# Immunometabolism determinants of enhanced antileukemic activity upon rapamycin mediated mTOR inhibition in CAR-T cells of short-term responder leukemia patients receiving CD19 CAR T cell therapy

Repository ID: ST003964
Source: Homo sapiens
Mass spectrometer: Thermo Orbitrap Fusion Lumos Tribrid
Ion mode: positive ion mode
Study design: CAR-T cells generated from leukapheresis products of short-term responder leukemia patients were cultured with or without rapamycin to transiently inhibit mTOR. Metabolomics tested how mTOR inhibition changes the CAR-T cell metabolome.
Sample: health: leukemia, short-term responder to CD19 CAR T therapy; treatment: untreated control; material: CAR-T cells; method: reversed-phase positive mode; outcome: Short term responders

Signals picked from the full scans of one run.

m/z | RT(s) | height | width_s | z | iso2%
515.2462 | 868 | 4.3e5 | 13 | - | -
158.1539 | 868 | 4.1e5 | 18 | - | -
244.1544 | 868 | 4.0e5 | 48 | - | -
488.3581 | 868 | 6.5e5 | 11 | - | -
400.3055 | 868 | 5.0e5 | 4 | - | -
805.5543 | 868 | 4.3e5 | 14 | - | -
546.4883 | 868 | 4.3e5 | 2 | - | -
384.3109 | 868 | 4.1e5 | 5 | - | -
459.2578 | 868 | 3.7e5 | 6 | - | -
593.4422 | 869 | 1.7e6 | 12 | 2 | -
367.2842 | 869 | 7.9e5 | 10 | - | -
556.3033 | 869 | 1.8e6 | 4 | - | -
219.1745 | 869 | 4.9e5 | 4 | - | -
525.3048 | 869 | 4.5e5 | 7 | - | -
423.3103 | 869 | 4.5e5 | 6 | - | -
559.3092 | 869 | 4.2e5 | 6 | - | -
100.0129 | 869 | 4.0e5 | 5 | - | -
349.2372 | 869 | 3.9e5 | 2 | - | -
568.3376 | 869 | 3.9e5 | 7 | - | -
518.3326 | 869 | 3.5e5 | 7 | - | -
457.2049 | 869 | 3.2e5 | 4 | - | -
351.2529 | 869 | 3.2e5 | 8 | - | -
379.1730 | 869 | 3.2e5 | 6 | - | -
446.3116 | 869 | 3.0e5 | 5 | - | -
444.3322 | 870 | 4.7e5 | 24 | - | -
339.2714 | 870 | 4.1e5 | 14 | - | -
163.1481 | 870 | 3.4e5 | 6 | - | -
379.3206 | 870 | 3.4e5 | 4 | - | -
383.2790 | 870 | 3.3e5 | 4 | - | -
319.2262 | 870 | 3.2e5 | 5 | - | -
810.5973 | 871 | 1.4e6 | 81 | - | -
381.2999 | 871 | 8.3e5 | 7 | - | -
349.2732 | 871 | 5.2e5 | 22 | - | -
337.2012 | 871 | 4.6e5 | 48 | - | -
435.3095 | 871 | 4.5e5 | 5 | - | -
451.3417 | 871 | 4.0e5 | 7 | - | -
581.3312 | 871 | 3.6e5 | 6 | - | -
191.1794 | 871 | 3.4e5 | 2 | - | -
414.3212 | 871 | 3.4e5 | 5 | - | -
571.4292 | 871 | 1.6e6 | 8 | - | -
398.3265 | 871 | 6.4e5 | 8 | - | -
360.3108 | 871 | 6.3e5 | 10 | - | -
462.3064 | 871 | 4.4e5 | 23 | - | -
411.2745 | 871 | 4.0e5 | 8 | - | -
474.2698 | 871 | 3.9e5 | 17 | - | -
155.0702 | 871 | 3.8e5 | 5 | - | -
421.2605 | 871 | 3.7e5 | 9 | - | -
533.2572 | 871 | 3.6e5 | 6 | - | -
297.2063 | 871 | 3.6e5 | 5 | - | -
194.1175 | 871 | 3.4e5 | 8 | - | -
465.2467 | 871 | 3.4e5 | 6 | - | -
283.1905 | 871 | 3.4e5 | 5 | - | -
354.3366 | 872 | 1.5e6 | 4 | - | -
394.3293 | 872 | 8.4e5 | 5 | - | -
258.2428 | 872 | 4.4e5 | 6 | - | -
811.6687 | 872 | 4.1e5 | 25 | - | -
327.0082 | 872 | 3.2e5 | 5 | - | -
289.1650 | 872 | 3.2e5 | 5 | - | -
756.5537 | 872 | 1.5e6 | 77 | - | -
259.1694 | 872 | 1.1e6 | 5 | - | -
265.1798 | 872 | 4.4e5 | 16 | - | -
411.2379 | 872 | 4.3e5 | 10 | - | -
214.2166 | 872 | 3.9e5 | 8 | - | -
111.0440 | 872 | 3.4e5 | 13 | - | -
279.1591 | 873 | 2.1e6 | 5 | - | -
149.0233 | 873 | 2.1e6 | 4 | - | -
571.9309 | 873 | 8.9e5 | 14 | - | -
465.4301 | 873 | 6.2e5 | 20 | - | -
100.0137 | 873 | 5.0e5 | 9 | - | -
253.2163 | 873 | 3.5e5 | 4 | - | -
539.2834 | 873 | 3.4e5 | 3 | - | -
406.2801 | 873 | 3.4e5 | 4 | - | -
386.2900 | 873 | 3.3e5 | 10 | - | -
366.3000 | 874 | 5.7e5 | 10 | - | -
363.2893 | 874 | 5.5e5 | 34 | - | -
557.2937 | 874 | 5.1e5 | 8 | - | -
759.6368 | 874 | 4.8e5 | 11 | - | -
340.3209 | 874 | 4.7e5 | 5 | - | -
531.2777 | 874 | 4.4e5 | 7 | - | -
482.4569 | 874 | 4.3e5 | 7 | - | -
427.1941 | 874 | 4.2e5 | 112 | - | -
520.3121 | 874 | 3.7e5 | 14 | - | -
211.0964 | 874 | 2.9e5 | 5 | - | -
807.5726 | 874 | 1.7e6 | 73 | - | -
544.3404 | 874 | 1.4e6 | 5 | 1 | -
342.3003 | 874 | 1.1e6 | 10 | - | -
307.2634 | 874 | 9.8e5 | 13 | - | -
325.2739 | 874 | 7.5e5 | 14 | - | -
549.9179 | 874 | 6.3e5 | 12 | - | -
307.1527 | 874 | 4.4e5 | 4 | - | -
267.1955 | 874 | 4.4e5 | 20 | - | -
429.2098 | 874 | 4.0e5 | 8 | - | -
172.9564 | 874 | 3.9e5 | 32 | - | -
149.6066 | 875 | 1.0e6 | 7 | - | -
525.1800 | 875 | 5.4e5 | 2 | - | -
812.6145 | 875 | 5.4e5 | 45 | - | -
832.5836 | 875 | 4.5e5 | 10 | - | -
233.1538 | 875 | 4.0e5 | 12 | - | -
389.1119 | 875 | 1.9e6 | 5 | - | -
371.1011 | 875 | 1.7e6 | 5 | 1 | -
